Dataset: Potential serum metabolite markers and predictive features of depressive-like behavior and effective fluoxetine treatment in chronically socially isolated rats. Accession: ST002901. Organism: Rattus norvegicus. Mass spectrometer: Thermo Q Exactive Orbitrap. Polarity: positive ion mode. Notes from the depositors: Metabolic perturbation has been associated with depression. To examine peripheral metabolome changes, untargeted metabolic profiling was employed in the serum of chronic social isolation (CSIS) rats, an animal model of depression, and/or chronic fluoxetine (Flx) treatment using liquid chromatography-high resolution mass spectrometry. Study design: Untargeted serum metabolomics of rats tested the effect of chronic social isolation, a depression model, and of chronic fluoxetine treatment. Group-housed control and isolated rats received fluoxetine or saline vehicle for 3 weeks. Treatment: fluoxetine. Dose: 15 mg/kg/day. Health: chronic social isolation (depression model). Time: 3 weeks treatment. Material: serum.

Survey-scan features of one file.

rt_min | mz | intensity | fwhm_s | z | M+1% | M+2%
3.93 | 120.0805 | 7.7e5 | 23 | - | - | -
3.93 | 223.0946 | 7.3e5 | 13 | - | - | -
3.93 | 191.0629 | 6.3e5 | 13 | - | - | -
3.93 | 105.0690 | 5.4e5 | 13 | - | - | -
3.93 | 257.1122 | 5.3e5 | 16 | - | - | -
3.93 | 118.0648 | 4.6e5 | 23 | - | - | -
3.93 | 91.9499 | 3.1e5 | 16 | - | - | -
3.93 | 130.0647 | 1.8e5 | 29 | - | - | -
3.93 | 91.0532 | 1.8e5 | 29 | - | - | -
3.93 | 106.0639 | 1.6e5 | 10 | - | - | -
3.99 | 115.0499 | 1.5e6 | 13 | - | - | -
3.99 | 90.0548 | 9.6e5 | 39 | - | - | -
3.99 | 112.0503 | 8.4e5 | 16 | - | - | -
3.99 | 154.0606 | 7.5e5 | 13 | - | - | -
4.04 | 120.0554 | 1.3e5 | 310 | - | - | -
4.09 | 128.0618 | 1.4e6 | 13 | - | - | -
4.09 | 310.1401 | 1.4e6 | 10 | - | - | -
4.09 | 151.0305 | 1.2e6 | 13 | - | - | -
4.09 | 60.0229 | 1.0e6 | 13 | - | - | -
4.09 | 167.0069 | 9.3e5 | 13 | - | - | -
4.09 | 115.0530 | 9.0e5 | 16 | - | - | -
4.09 | 115.0540 | 8.9e5 | 13 | - | - | -
4.09 | 153.0694 | 8.4e5 | 13 | - | - | -
4.09 | 129.0696 | 7.7e5 | 13 | - | - | -
4.09 | 141.0098 | 7.6e5 | 13 | - | - | -
4.09 | 140.0258 | 7.3e5 | 13 | - | - | -
4.09 | 356.3507 | 6.8e5 | 10 | - | - | -
4.09 | 83.0579 | 6.3e5 | 13 | - | - | -
4.09 | 168.0805 | 5.8e5 | 10 | - | - | -
4.09 | 116.0611 | 5.0e5 | 13 | - | - | -
4.09 | 143.0852 | 4.7e5 | 10 | - | - | -
4.09 | 293.1309 | 4.3e5 | 13 | - | - | -
4.09 | 181.0527 | 4.0e5 | 19 | - | - | -
4.09 | 144.0929 | 3.4e5 | 10 | - | - | -
4.09 | 138.9943 | 3.1e5 | 13 | - | - | -
4.09 | 248.0830 | 2.8e5 | 10 | - | - | -
4.09 | 130.0773 | 2.6e5 | 10 | - | - | -
4.09 | 672.2401 | 2.3e5 | 16 | - | - | -
4.09 | 177.0462 | 2.2e5 | 10 | - | - | -
4.09 | 143.0067 | 1.7e5 | 10 | - | - | -
4.09 | 737.3935 | 1.6e5 | 13 | - | - | -
4.15 | 104.1068 | 1.5e6 | 10 | - | - | -
4.15 | 330.3357 | 1.1e6 | 13 | - | - | -
4.15 | 84.0572 | 8.3e5 | 45 | - | - | -
4.15 | 374.3612 | 5.9e5 | 10 | - | - | -
4.15 | 74.0963 | 4.3e5 | 32 | - | - | -
4.15 | 418.3877 | 1.8e5 | 10 | - | - | -
4.15 | 88.1118 | 1.7e5 | 16 | - | - | -
4.15 | 495.6516 | 1.3e5 | 13 | - | - | -
4.20 | 464.2817 | 1.1e6 | 16 | 1 | 26 | -
4.20 | 482.2922 | 5.3e5 | 16 | - | - | -
4.20 | 240.1142 | 4.1e5 | 10 | - | - | -
4.26 | 500.3027 | 8.8e5 | 20 | 1 | 31 | -
4.26 | 390.3566 | 5.0e5 | 16 | 1 | 26 | -
4.26 | 267.1154 | 4.3e5 | 13 | - | - | -
4.26 | 83.0398 | 5.6e4 | 13 | - | - | -
4.26 | 236.1279 | 4.7e4 | 13 | - | - | -
4.26 | 262.1465 | 4.5e4 | 13 | - | - | -
4.26 | 414.1302 | 3.3e4 | 30 | - | - | -
4.26 | 63.0440 | 3.1e4 | 50 | - | - | -
4.26 | 158.0809 | 2.7e4 | 23 | - | - | -
4.31 | 116.0704 | 6.6e5 | 20 | - | - | -
4.31 | 150.0547 | 5.4e5 | 33 | - | - | -
4.31 | 168.0652 | 4.9e5 | 83 | 1 | 12 | -
4.31 | 82.0479 | 3.3e5 | 36 | - | - | -
4.31 | 86.0598 | 2.8e5 | 204 | - | - | -
4.31 | 230.1747 | 2.3e5 | 16 | - | - | -
4.31 | 206.1018 | 2.3e5 | 20 | - | - | -
4.31 | 188.0914 | 1.5e5 | 33 | - | - | -
4.31 | 232.1541 | 1.5e5 | 16 | - | - | -
4.31 | 174.0758 | 1.3e5 | 20 | - | - | -
4.31 | 166.0651 | 1.0e5 | 39 | - | - | -
4.31 | 153.0656 | 8.9e4 | 109 | - | - | -
4.31 | 184.0600 | 7.6e4 | 26 | - | - | -
4.31 | 146.0597 | 7.5e4 | 23 | - | - | -
4.31 | 132.0805 | 6.4e4 | 30 | - | - | -
4.31 | 628.4040 | 5.5e4 | 16 | - | - | -
4.31 | 227.0834 | 5.3e4 | 23 | - | - | -
4.31 | 523.2880 | 5.1e4 | 13 | - | - | -
4.31 | 496.2709 | 4.6e4 | 13 | - | - | -
4.31 | 211.1074 | 3.6e4 | 30 | - | - | -
4.31 | 217.0966 | 2.7e4 | 23 | - | - | -
4.31 | 91.0582 | 2.7e4 | 93 | - | - | -
4.31 | 200.1276 | 2.5e4 | 23 | - | - | -
4.31 | 121.0718 | 2.2e4 | 56 | - | - | -
4.31 | 234.0967 | 2.1e4 | 13 | - | - | -
4.31 | 136.0755 | 2.1e4 | 33 | - | - | -
4.31 | 147.0913 | 1.9e4 | 23 | - | - | -
4.36 | 531.3086 | 3.3e5 | 20 | 1 | 30 | -
4.36 | 400.1146 | 2.6e5 | 30 | 1 | 25 | 27
4.36 | 205.1332 | 1.7e5 | 16 | - | - | -
4.36 | 235.0891 | 1.1e5 | 26 | - | - | -
4.36 | 191.0632 | 1.0e5 | 20 | - | - | -
4.36 | 515.3136 | 7.9e4 | 33 | 1 | 36 | -
4.36 | 162.0547 | 6.4e4 | 20 | - | - | -
4.36 | 63.2739 | 6.0e4 | 20 | - | - | -
4.36 | 242.0113 | 5.2e4 | 16 | - | - | -
4.36 | 141.1019 | 4.7e4 | 33 | - | - | -
4.36 | 300.2889 | 2.2e4 | 33 | - | - | -
4.36 | 136.0213 | 2.1e4 | 102 | - | - | -
4.42 | 188.2005 | 1.2e6 | 13 | 1 | 11 | -
4.42 | 83.0575 | 6.3e5 | 16 | - | - | -
4.42 | 137.0455 | 1.5e5 | 13 | - | - | -
4.42 | 265.1284 | 1.2e5 | 23 | - | - | -
4.42 | 256.2623 | 1.2e5 | 13 | - | - | -
4.42 | 251.0766 | 1.0e5 | 13 | - | - | -
4.42 | 258.2778 | 7.8e4 | 13 | - | - | -
4.42 | 81.0420 | 4.8e4 | 46 | - | - | -
4.42 | 305.0859 | 4.4e4 | 23 | - | - | -
4.42 | 236.0216 | 4.0e4 | 16 | - | - | -
4.42 | 396.1854 | 3.0e4 | 13 | - | - | -
4.42 | 150.0578 | 2.7e4 | 20 | - | - | -
4.42 | 226.1437 | 1.9e4 | 36 | - | - | -
4.48 | 104.1068 | 9.9e5 | 26 | - | - | -
4.48 | 178.1335 | 2.8e5 | 16 | - | - | -
4.48 | 132.0442 | 1.8e5 | 26 | - | - | -
4.48 | 423.2299 | 1.5e5 | 16 | - | - | -
4.48 | 304.1283 | 1.2e5 | 13 | - | - | -
4.48 | 68.5672 | 1.0e5 | 13 | - | - | -
4.48 | 233.1125 | 8.9e4 | 20 | - | - | -
4.48 | 229.1180 | 7.6e4 | 16 | - | - | -
4.48 | 180.1379 | 5.8e4 | 59 | - | - | -
4.48 | 354.1749 | 5.4e4 | 13 | - | - | -
4.48 | 247.0379 | 4.6e4 | 16 | - | - | -
4.48 | 220.0813 | 4.1e4 | 30 | - | - | -
4.48 | 369.3524 | 3.3e4 | 106 | - | - | -
4.48 | 200.0915 | 2.9e4 | 33 | - | - | -
4.48 | 136.1118 | 2.9e4 | 102 | - | - | -
4.48 | 187.1073 | 2.7e4 | 13 | - | - | -
4.48 | 161.1068 | 2.4e4 | 16 | - | - | -
4.53 | 134.0532 | 7.9e4 | 23 | - | - | -
4.53 | 131.0894 | 3.0e4 | 139 | - | - | -
4.53 | 278.2104 | 2.7e4 | 23 | - | - | -
4.58 | 329.1090 | 1.2e6 | 16 | 1 | 14 | 8
4.58 | 449.2456 | 5.3e5 | 16 | 1 | 28 | -
4.58 | 334.2941 | 5.3e5 | 13 | 1 | 18 | -
4.58 | 230.2473 | 3.2e5 | 13 | 1 | 18 | -
4.58 | 279.1152 | 2.3e5 | 13 | - | - | -
4.58 | 139.0497 | 2.2e5 | 10 | - | - | -
4.58 | 423.1935 | 1.9e5 | 13 | - | - | -
4.58 | 267.1332 | 1.6e5 | 20 | - | - | -
4.58 | 285.1433 | 1.6e5 | 13 | - | - | -
4.58 | 239.1201 | 1.4e5 | 13 | - | - | -
4.58 | 440.3721 | 1.3e5 | 17 | - | - | -
4.58 | 434.3827 | 1.1e5 | 13 | - | - | -
4.58 | 133.0519 | 8.2e4 | 23 | - | - | -
4.58 | 227.1382 | 8.2e4 | 17 | - | - | -
4.58 | 196.1691 | 6.6e4 | 23 | - | - | -
4.58 | 600.3722 | 5.6e4 | 17 | - | - | -
4.58 | 862.6219 | 5.6e4 | 17 | - | - | -
4.58 | 317.1849 | 4.7e4 | 36 | - | - | -
4.58 | 309.1549 | 4.5e4 | 17 | - | - | -
4.58 | 480.2765 | 4.3e4 | 26 | - | - | -
4.58 | 272.1231 | 4.1e4 | 13 | - | - | -
4.58 | 228.2319 | 3.8e4 | 13 | - | - | -
4.58 | 189.0799 | 3.8e4 | 13 | - | - | -
4.58 | 147.9834 | 2.8e4 | 132 | - | - | -
4.58 | 304.2990 | 2.8e4 | 53 | - | - | -
4.58 | 278.0317 | 2.2e4 | 17 | - | - | -
4.58 | 219.1122 | 2.1e4 | 56 | - | - | -
4.64 | 175.0862 | 7.7e5 | 23 | 1 | 11 | -
4.64 | 248.0692 | 7.6e5 | 23 | 1 | 9 | 4
4.64 | 88.0391 | 6.3e5 | 46 | - | - | -
4.64 | 151.0863 | 5.9e5 | 23 | 1 | 9 | -
4.64 | 708.1401 | 5.2e5 | 20 | 1 | 27 | 15
4.64 | 478.1047 | 4.0e5 | 20 | 1 | 19 | 10
4.64 | 312.1292 | 4.0e5 | 17 | 1 | 13 | -
4.64 | 138.1274 | 3.8e5 | 13 | - | - | -
4.64 | 118.0648 | 3.2e5 | 23 | 1 | 12 | -
4.64 | 231.0427 | 2.9e5 | 23 | - | - | -
4.64 | 150.1274 | 2.6e5 | 17 | - | - | -
4.64 | 106.0649 | 2.4e5 | 23 | - | - | -
4.64 | 180.0875 | 2.2e5 | 13 | - | - | -
4.64 | 369.3827 | 2.1e5 | 17 | - | - | -
4.64 | 245.0913 | 2.1e5 | 33 | 1 | 16 | -
4.64 | 268.1031 | 1.2e5 | 17 | - | - | -
4.64 | 498.2869 | 8.1e4 | 30 | 1 | 35 | -
4.64 | 157.0757 | 7.2e4 | 23 | - | - | -
4.64 | 61.0423 | 6.0e4 | 23 | - | - | -
4.64 | 214.0161 | 5.4e4 | 30 | - | - | -
4.64 | 156.0416 | 4.9e4 | 30 | - | - | -
4.64 | 230.2110 | 4.8e4 | 23 | - | - | -
4.64 | 364.0949 | 4.2e4 | 20 | - | - | -
4.64 | 117.0571 | 4.0e4 | 23 | - | - | -
4.64 | 116.0492 | 3.9e4 | 13 | - | - | -
4.64 | 713.0943 | 3.3e4 | 23 | - | - | -
4.64 | 92.0367 | 2.7e4 | 109 | - | - | -
4.70 | 461.0781 | 1.4e5 | 20 | 1 | 23 | -
4.70 | 151.1226 | 1.3e5 | 20 | - | - | -
4.70 | 83.0692 | 7.4e4 | 20 | - | - | -
4.70 | 691.1134 | 7.0e4 | 20 | - | - | -
4.70 | 80.0495 | 5.2e4 | 106 | - | - | -
4.70 | 462.2660 | 4.5e4 | 26 | - | - | -
4.70 | 338.2316 | 3.6e4 | 13 | - | - | -
4.70 | 134.0506 | 3.4e4 | 13 | - | - | -
4.70 | 127.0387 | 2.0e4 | 20 | - | - | -
4.75 | 121.0393 | 4.5e5 | 10 | - | - | -
4.75 | 406.3515 | 3.7e5 | 17 | 1 | 21 | -
4.75 | 297.1007 | 2.7e5 | 26 | 1 | 10 | -
4.75 | 136.0390 | 2.3e5 | 23 | - | - | -
4.75 | 250.1796 | 1.8e5 | 13 | 1 | 23 | -
4.75 | 154.0495 | 1.3e5 | 26 | - | - | -
4.75 | 135.0570 | 8.8e4 | 23 | - | - | -
4.75 | 234.0059 | 8.3e4 | 23 | - | - | -
4.75 | 131.0449 | 7.0e4 | 13 | - | - | -
4.75 | 194.0920 | 3.5e4 | 17 | - | - | -
4.75 | 134.0710 | 3.1e4 | 20 | - | - | -
4.75 | 251.0323 | 3.1e4 | 17 | - | - | -
4.75 | 215.9956 | 3.0e4 | 17 | - | - | -
4.75 | 330.1650 | 2.6e4 | 17 | - | - | -
4.81 | 306.2630 | 2.9e5 | 20 | 1 | 19 | -
4.81 | 184.0965 | 1.4e5 | 23 | - | - | -
4.81 | 369.0850 | 6.5e4 | 13 | - | - | -
4.86 | 240.1142 | 1.6e6 | 20 | 1 | 15 | 32
4.86 | 137.0455 | 2.2e5 | 13 | - | - | -
4.86 | 191.0811 | 1.1e5 | 16 | - | - | -
4.86 | 209.0722 | 1.0e5 | 23 | - | - | -
4.86 | 140.0471 | 9.6e4 | 13 | - | - | -
4.86 | 331.2119 | 5.6e4 | 26 | - | - | -
4.86 | 199.1439 | 5.1e4 | 20 | - | - | -
4.86 | 372.3463 | 4.8e4 | 20 | - | - | -
4.92 | 144.0652 | 5.8e5 | 83 | 1 | 7 | -
4.92 | 308.1166 | 1.8e5 | 20 | - | - | -
4.92 | 301.1385 | 6.9e4 | 16 | - | - | -
4.92 | 176.1643 | 5.7e4 | 13 | - | - | -
4.92 | 125.1071 | 4.8e4 | 23 | - | - | -
4.92 | 151.0581 | 4.7e4 | 50 | - | - | -
4.92 | 257.9799 | 4.4e4 | 13 | - | - | -
4.92 | 345.1215 | 3.6e4 | 16 | - | - | -
4.92 | 252.1949 | 3.6e4 | 20 | - | - | -
4.92 | 370.3306 | 3.4e4 | 20 | - | - | -
4.92 | 93.0446 | 3.3e4 | 99 | - | - | -
4.92 | 450.3774 | 2.6e4 | 26 | - | - | -
4.92 | 208.0965 | 2.4e4 | 53 | - | - | -
4.92 | 150.0381 | 1.8e4 | 43 | - | - | -
4.97 | 144.1380 | 1.5e6 | 17 | 1 | 8 | -
4.97 | 225.1228 | 6.7e5 | 16 | 1 | 11 | -
4.97 | 132.1017 | 6.4e5 | 46 | - | - | -
4.97 | 334.2941 | 4.6e5 | 13 | 1 | 19 | -
4.97 | 82.0480 | 2.6e5 | 16 | - | - | -
4.97 | 243.1333 | 2.3e5 | 20 | 1 | 13 | -
4.97 | 291.0484 | 1.4e5 | 20 | - | - | -
4.97 | 199.0210 | 1.0e5 | 17 | - | - | -
4.97 | 280.1535 | 9.3e4 | 13 | - | - | -
4.97 | 585.2693 | 7.8e4 | 17 | - | - | -
4.97 | 180.1016 | 7.4e4 | 33 | - | - | -
4.97 | 137.0586 | 7.0e4 | 13 | - | - | -
4.97 | 378.3203 | 6.5e4 | 16 | - | - | -
4.97 | 564.0634 | 4.3e4 | 13 | - | - | -
4.97 | 122.0598 | 3.6e4 | 66 | - | - | -
4.97 | 572.3415 | 3.6e4 | 20 | - | - | -
4.97 | 113.0231 | 3.0e4 | 13 | - | - | -
4.97 | 96.0572 | 2.5e4 | 89 | - | - | -
4.97 | 172.1328 | 2.5e4 | 33 | - | - | -
4.97 | 308.1694 | 2.1e4 | 36 | - | - | -
4.97 | 249.1052 | 2.1e4 | 83 | - | - | -
4.97 | 279.0970 | 2.1e4 | 13 | - | - | -
4.97 | 140.0704 | 2.1e4 | 46 | - | - | -
4.97 | 277.2001 | 1.9e4 | 23 | - | - | -
5.03 | 219.1738 | 9.8e5 | 17 | 1 | 15 | -
5.03 | 88.0391 | 5.2e5 | 20 | - | - | -
5.03 | 177.0390 | 4.2e5 | 23 | 1 | 7 | -
5.03 | 194.0656 | 4.1e5 | 20 | 1 | 6 | -
5.03 | 129.0180 | 9.8e4 | 20 | - | - | -
5.03 | 340.2504 | 8.9e4 | 17 | - | - | -
5.03 | 325.0845 | 8.5e4 | 30 | - | - | -
5.03 | 250.0375 | 5.9e4 | 20 | - | - | -
5.03 | 141.0180 | 4.1e4 | 20 | - | - | -
5.03 | 423.2742 | 3.8e4 | 23 | - | - | -
5.03 | 240.1951 | 2.9e4 | 20 | - | - | -
5.03 | 249.1336 | 2.9e4 | 23 | - | - | -
5.03 | 89.0707 | 2.2e4 | 30 | - | - | -
5.03 | 274.0220 | 2.2e4 | 20 | - | - | -
5.03 | 111.0075 | 1.9e4 | 13 | - | - | -
5.08 | 134.0962 | 1.2e6 | 16 | 1 | 9 | -
5.08 | 204.1379 | 6.4e5 | 16 | 1 | 13 | -
5.08 | 173.0958 | 1.4e5 | 16 | - | - | -
5.08 | 569.1396 | 1.2e5 | 13 | - | - | -
5.08 | 265.1098 | 1.1e5 | 20 | - | - | -
5.08 | 156.1380 | 8.8e4 | 20 | - | - | -
5.08 | 620.2018 | 7.2e4 | 13 | - | - | -
5.08 | 574.0955 | 5.4e4 | 13 | - | - | -
5.08 | 61.0414 | 4.8e4 | 53 | - | - | -
5.08 | 149.1071 | 2.3e4 | 26 | - | - | -
5.08 | 347.0661 | 2.0e4 | 16 | - | - | -
5.14 | 484.2044 | 9.1e5 | 16 | 1 | 24 | -
5.14 | 542.2461 | 2.3e5 | 16 | - | - | -
5.14 | 74.0300 | 5.1e4 | 13 | - | - | -
5.14 | 114.1275 | 3.2e4 | 56 | - | - | -
5.19 | 214.1797 | 1.4e5 | 16 | - | - | -
5.19 | 269.0738 | 8.3e4 | 20 | - | - | -
5.19 | 537.1333 | 4.2e4 | 13 | - | - | -
5.19 | 186.1486 | 2.6e4 | 33 | - | - | -
5.24 | 171.0761 | 4.3e5 | 20 | 1 | 8 | -
5.24 | 172.0601 | 3.1e5 | 16 | 1 | 8 | -
5.24 | 129.0657 | 2.5e5 | 16 | - | - | -
5.24 | 148.1118 | 1.9e5 | 23 | 1 | 13 | -
5.24 | 247.0918 | 1.0e5 | 16 | - | - | -
5.24 | 560.4300 | 9.7e4 | 16 | 1 | 43 | -
5.24 | 120.0443 | 9.5e4 | 16 | - | - | -
5.24 | 267.0969 | 8.9e4 | 16 | - | - | -
5.24 | 204.0864 | 6.9e4 | 53 | - | - | -
5.24 | 222.0967 | 6.8e4 | 56 | - | - | -
5.24 | 115.0500 | 5.4e4 | 16 | - | - | -
5.24 | 350.2891 | 5.4e4 | 16 | - | - | -
5.24 | 124.0755 | 3.9e4 | 63 | - | - | -
5.24 | 143.0813 | 3.0e4 | 30 | - | - | -
5.24 | 170.0809 | 3.0e4 | 69 | - | - | -
5.24 | 220.0999 | 2.9e4 | 13 | - | - | -
5.24 | 324.0739 | 2.8e4 | 16 | - | - | -
5.24 | 284.1310 | 2.6e4 | 17 | - | - | -
5.24 | 288.2525 | 2.2e4 | 30 | - | - | -
5.24 | 163.0613 | 2.1e4 | 43 | - | - | -
5.24 | 252.1070 | 2.1e4 | 59 | - | - | -
5.24 | 154.0859 | 1.9e4 | 13 | - | - | -
5.30 | 211.0686 | 1.3e6 | 16 | 1 | 8 | -
5.30 | 377.1446 | 1.1e6 | 17 | 1 | 18 | -
5.30 | 229.1179 | 8.0e5 | 20 | 1 | 9 | -
5.30 | 247.1283 | 4.9e5 | 16 | 1 | 11 | -
5.30 | 253.1176 | 3.4e5 | 20 | 1 | 12 | -
5.30 | 124.1119 | 2.6e5 | 23 | 1 | 9 | -
5.30 | 269.1102 | 2.4e5 | 16 | 1 | 11 | -
5.30 | 137.1071 | 1.7e5 | 30 | 1 | 9 | -
5.30 | 271.1282 | 1.6e5 | 23 | - | - | -
5.30 | 228.1954 | 9.6e4 | 63 | - | - | -
5.30 | 187.1074 | 8.3e4 | 20 | - | - | -
5.30 | 399.1263 | 8.2e4 | 23 | - | - | -
5.30 | 294.1692 | 5.8e4 | 20 | - | - | -
5.30 | 147.0762 | 5.1e4 | 16 | - | - | -
5.30 | 227.0425 | 4.9e4 | 16 | - | - | -
5.30 | 188.1279 | 4.8e4 | 33 | - | - | -
5.30 | 395.1440 | 4.4e4 | 26 | - | - | -
5.30 | 169.0968 | 3.3e4 | 33 | - | - | -
5.30 | 409.2087 | 3.1e4 | 13 | - | - | -
5.30 | 233.0505 | 3.0e4 | 16 | - | - | -
5.30 | 123.0803 | 2.7e4 | 93 | - | - | -
5.30 | 274.1643 | 2.6e4 | 20 | - | - | -
5.30 | 166.0495 | 2.0e4 | 43 | - | - | -
5.35 | 156.0653 | 4.0e4 | 23 | - | - | -
5.35 | 377.1693 | 2.6e4 | 13 | - | - | -
5.35 | 359.1591 | 2.5e4 | 17 | - | - | -
5.41 | 183.0683 | 7.0e5 | 17 | 1 | 5 | 6
5.41 | 158.1173 | 4.5e5 | 17 | 1 | 7 | -
5.41 | 234.2058 | 1.1e5 | 20 | - | - | -
5.41 | 138.0911 | 1.0e5 | 60 | - | - | -
5.41 | 165.0577 | 7.5e4 | 13 | - | - | -
5.41 | 205.0501 | 5.0e4 | 17 | - | - | -
5.41 | 182.0809 | 2.9e4 | 30 | - | - | -
5.41 | 236.1639 | 2.6e4 | 20 | - | - | -
5.41 | 89.0708 | 2.1e4 | 33 | - | - | -
5.41 | 149.0458 | 1.9e4 | 27 | - | - | -
5.41 | 246.1330 | 1.9e4 | 27 | - | - | -
5.47 | 512.4663 | 3.1e5 | 17 | 1 | 32 | -
5.47 | 208.0639 | 1.1e5 | 30 | - | - | -
5.47 | 378.3204 | 9.8e4 | 13 | - | - | -
5.47 | 160.1329 | 6.3e4 | 17 | - | - | -
5.47 | 318.2268 | 5.7e4 | 23 | - | - | -
5.47 | 538.4818 | 5.6e4 | 13 | - | - | -
5.47 | 238.1107 | 4.9e4 | 83 | - | - | -
5.47 | 206.0842 | 4.0e4 | 37 | - | - | -
5.47 | 268.9694 | 3.6e4 | 13 | - | - | -
5.47 | 230.0114 | 3.6e4 | 17 | - | - | -
5.47 | 191.0447 | 3.5e4 | 23 | - | - | -
5.47 | 159.1238 | 3.5e4 | 33 | - | - | -
5.47 | 196.1692 | 3.5e4 | 26 | - | - | -
5.47 | 258.2059 | 2.9e4 | 23 | - | - | -
5.47 | 139.0864 | 2.2e4 | 53 | - | - | -
5.47 | 296.0425 | 2.1e4 | 17 | - | - | -
5.47 | 558.3263 | 2.0e4 | 13 | - | - | -
5.47 | 100.0788 | 2.0e4 | 46 | - | - | -
5.47 | 85.0395 | 1.8e4 | 63 | - | - | -
5.52 | 232.1287 | 1.4e6 | 17 | 1 | 8 | -
5.52 | 113.0343 | 1.1e6 | 13 | 1 | 5 | -
5.52 | 281.1059 | 7.7e5 | 20 | 1 | 11 | 3
5.52 | 245.0761 | 6.7e5 | 13 | 1 | 9 | -
5.52 | 329.1269 | 5.8e5 | 23 | 1 | 13 | 4
5.52 | 215.1022 | 4.2e5 | 17 | 1 | 10 | -
5.52 | 225.0059 | 2.9e5 | 17 | 1 | 13 | -
5.52 | 145.0493 | 2.6e5 | 20 | - | - | -
5.52 | 489.1453 | 1.9e5 | 13 | - | - | -
5.52 | 173.0918 | 1.9e5 | 17 | - | - | -
5.52 | 267.0580 | 1.4e5 | 17 | - | - | -
5.52 | 510.4507 | 1.4e5 | 17 | - | - | -
5.52 | 127.0863 | 1.3e5 | 17 | - | - | -
5.52 | 503.1279 | 1.2e5 | 13 | - | - | -
5.52 | 254.1105 | 1.1e5 | 20 | - | - | -
5.52 | 61.0404 | 6.8e4 | 20 | - | - | -
5.52 | 550.3911 | 6.0e4 | 17 | - | - | -
5.52 | 215.1387 | 5.5e4 | 17 | - | - | -
5.52 | 511.1275 | 4.8e4 | 13 | - | - | -
5.52 | 293.1119 | 4.8e4 | 20 | - | - | -
5.52 | 154.0607 | 4.8e4 | 13 | - | - | -
5.52 | 100.0391 | 4.6e4 | 93 | - | - | -
5.52 | 559.1744 | 4.5e4 | 13 | - | - | -
5.52 | 262.1026 | 4.1e4 | 13 | - | - | -
5.52 | 259.0587 | 3.7e4 | 13 | - | - | -
5.52 | 213.1230 | 2.8e4 | 27 | - | - | -
5.52 | 186.0758 | 2.5e4 | 23 | - | - | -
5.52 | 202.1070 | 2.4e4 | 20 | - | - | -
5.52 | 391.2830 | 2.1e4 | 93 | - | - | -
